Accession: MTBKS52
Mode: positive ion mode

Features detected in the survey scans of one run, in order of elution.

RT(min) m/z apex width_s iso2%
16.78 590.560 3.1e1 7 -
16.78 536.507 2.6e1 4 -
16.78 615.548 2.5e1 7 -
16.78 575.525 2.0e1 5 -
16.78 443.344 1.8e1 4 -
16.78 438.378 1.0e1 4 -
16.79 552.534 3.2e1 6 -
16.79 686.654 2.3e1 10 -
16.79 392.299 2.2e1 6 -
16.79 581.581 2.0e1 5 -
16.79 105.956 1.3e1 7 -
16.79 603.557 2.7e1 7 -
16.79 573.490 1.7e1 4 -
16.79 642.583 1.6e1 5 -
16.79 658.516 1.3e1 6 -
16.79 509.479 1.2e1 7 -
16.80 554.552 2.1e1 5 -
16.80 589.550 2.1e1 3 -
16.80 139.989 7.4e0 5 -
16.81 537.166 3.7e1 5 -
16.81 564.547 3.2e1 5 -
16.81 645.614 1.9e1 6 -
16.81 561.507 1.6e1 5 -
16.82 609.607 2.1e1 6 -
16.82 553.554 1.5e1 7 -
16.82 250.179 1.3e1 6 -
16.82 702.537 1.2e1 3 -
16.82 728.757 4.1e0 4 -
16.83 648.636 3.7e1 5 -
16.83 182.192 3.0e1 18 -
16.83 588.545 2.1e1 6 -
16.83 516.452 8.1e0 3 -
16.84 620.610 3.2e1 5 -
16.84 406.331 2.0e1 5 -
16.84 533.480 1.2e1 6 -
16.84 764.737 1.0e1 8 -
16.84 485.486 6.1e0 4 -
16.84 606.585 3.7e1 10 -
16.84 634.626 3.5e1 7 -
16.84 590.562 2.9e1 6 -
16.84 630.597 2.5e1 9 -
16.84 574.532 2.3e1 5 -
16.84 587.520 2.1e1 7 -
16.84 615.563 1.9e1 3 -
16.84 601.533 1.7e1 5 -
16.84 786.753 1.1e1 5 -
16.84 359.233 1.1e1 3 -
16.85 538.542 2.6e1 3 -
16.85 690.666 2.5e1 5 -
16.85 589.530 2.0e1 4 -
16.85 543.454 8.1e0 3 -
16.86 566.567 3.3e1 5 -
16.86 565.532 2.5e1 5 -
16.86 149.025 2.3e1 3 -
16.86 551.528 2.2e1 7 -
16.86 629.579 1.7e1 9 -
16.86 487.364 1.3e1 3 -
16.86 265.962 1.3e1 8 -
16.86 112.020 1.2e1 4 -
16.86 713.660 9.1e0 6 -
16.87 568.584 3.0e1 5 -
16.87 578.562 2.9e1 4 -
16.87 696.632 1.9e1 4 -
16.88 622.620 3.6e1 9 -
16.88 601.547 2.5e1 6 -
16.88 554.575 2.2e1 6 -
16.88 102.090 1.6e1 5 -
16.88 543.454 8.1e0 3 -
16.89 661.634 2.9e1 5 -
16.89 490.423 1.4e1 3 -
16.89 544.484 1.4e1 4 -
16.89 519.474 1.2e1 6 -
16.90 604.569 2.7e1 3 -
16.90 548.511 2.2e1 4 -
16.90 506.457 1.4e1 6 -
16.90 503.421 1.1e1 5 -
16.90 673.636 1.9e1 6 -
16.90 625.619 1.5e1 4 -
16.90 653.655 1.4e1 5 -
16.91 592.575 3.7e1 4 -
16.91 619.590 2.9e1 6 -
16.91 660.631 2.6e1 12 -
16.91 534.503 1.6e1 7 -
16.91 136.019 9.4e0 6 -
16.92 647.627 2.7e1 5 -
16.92 535.501 2.0e1 6 -
16.92 129.989 1.3e1 5 -
16.92 124.086 1.2e1 12 -
16.93 635.621 2.7e1 4 -
16.93 624.639 2.7e1 8 -
16.93 576.554 2.5e1 9 -
16.93 589.541 2.3e1 4 -
16.93 487.356 2.1e1 5 -
16.93 629.561 2.0e1 5 -
16.93 586.537 1.7e1 4 -
16.93 542.574 1.1e1 8 -
16.93 171.146 7.1e0 2 -
16.94 568.574 3.5e1 5 -
16.94 646.621 2.9e1 7 -
16.94 654.651 2.9e1 5 -
16.94 579.564 2.3e1 6 -
16.94 550.538 2.1e1 6 -
16.95 182.187 3.3e1 5 -
16.95 663.641 2.0e1 7 -
16.95 111.019 1.9e1 16 -
16.95 628.588 1.9e1 7 -
16.95 622.605 3.2e1 4 -
16.95 662.656 2.7e1 7 -
16.95 510.499 1.9e1 6 -
16.96 592.585 3.3e1 5 -
16.96 538.527 2.8e1 4 -
16.96 708.159 2.2e1 4 -
16.96 641.569 1.9e1 7 -
16.96 655.581 1.3e1 4 -
16.96 147.937 9.1e0 3 -
16.97 702.221 3.7e1 3 -
16.98 145.994 6.1e0 4 -
16.99 606.582 3.6e1 4 -
16.99 672.653 2.5e1 5 -
16.99 374.306 2.3e1 4 -
16.99 698.659 2.0e1 8 -
16.99 376.315 1.9e1 3 -
16.99 240.230 1.0e1 5 -
16.99 504.450 8.1e0 4 -
17.00 615.543 1.9e1 3 -
17.00 157.088 1.3e1 6 -
17.00 535.502 1.2e1 3 -
17.01 399.319 2.2e1 5 -
17.01 629.570 2.2e1 5 -
17.01 547.492 1.6e1 4 -
17.01 639.552 1.5e1 4 -
17.01 674.639 2.0e1 4 -
17.01 712.686 8.1e0 3 -
17.02 692.704 2.0e1 4 -
17.02 533.487 1.7e1 6 -
17.02 682.626 1.4e1 8 -
17.04 536.509 3.2e1 4 -
17.04 705.653 1.5e1 5 -
17.04 282.220 8.1e0 3 -
17.05 678.668 3.6e1 4 -
17.05 391.292 3.5e1 8 -
17.05 560.503 2.0e1 7 -
17.05 147.931 1.7e1 5 -
17.05 518.456 1.4e1 4 -
17.05 112.087 1.1e1 3 -
17.06 605.570 3.4e1 9 -
17.06 368.390 2.2e1 5 -
17.06 487.364 2.1e1 6 -
17.06 586.532 2.1e1 5 -
17.06 102.092 1.3e1 5 -
17.06 509.474 1.1e1 3 -
17.06 465.407 8.1e0 4 -
17.06 540.547 2.5e1 6 -
17.06 692.617 2.1e1 5 -
17.07 590.560 3.1e1 8 -
17.07 688.649 2.8e1 5 -
17.07 700.633 2.8e1 4 -
17.07 600.545 2.4e1 4 -
17.07 683.627 2.2e1 7 -
17.07 626.562 2.1e1 7 -
17.07 217.110 2.0e1 4 -
17.07 693.691 1.4e1 6 -
17.07 170.097 1.1e1 4 -
17.08 603.557 3.6e1 4 -
17.08 579.565 2.5e1 5 -
17.08 617.579 2.4e1 3 -
17.08 637.640 2.2e1 2 -
17.08 707.716 1.4e1 5 -
17.08 584.486 1.2e1 5 -
17.09 575.529 2.5e1 7 -
17.09 645.616 2.5e1 3 -
17.09 642.570 2.5e1 7 -
17.09 670.605 2.0e1 3 -
17.10 554.558 2.8e1 7 -
17.10 710.675 2.5e1 6 -
17.10 679.649 2.3e1 3 -
17.10 735.747 9.1e0 5 -
17.11 743.492 3.6e1 4 -
17.11 103.959 2.4e1 12 -
17.11 527.429 1.2e1 4 -
17.11 171.154 1.1e1 4 -
17.12 619.599 3.3e1 6 -
17.12 617.567 3.2e1 4 -
17.12 524.509 2.9e1 5 -
17.12 496.485 1.4e1 3 -
17.12 533.479 2.7e1 5 -
17.12 259.160 1.4e1 4 -
17.13 747.526 3.2e1 4 -
17.13 628.573 2.8e1 12 -
17.13 265.966 2.5e1 7 -
17.13 355.291 2.3e1 7 -
17.13 597.624 1.7e1 5 -
17.13 569.551 1.6e1 4 -
17.13 813.683 1.2e1 2 -
17.14 604.579 3.5e1 5 -
17.14 690.667 3.3e1 5 -
17.14 672.642 3.2e1 4 -
17.14 484.492 1.8e1 6 -
17.14 553.445 9.0e0 5 -
17.16 575.517 2.7e1 6 -
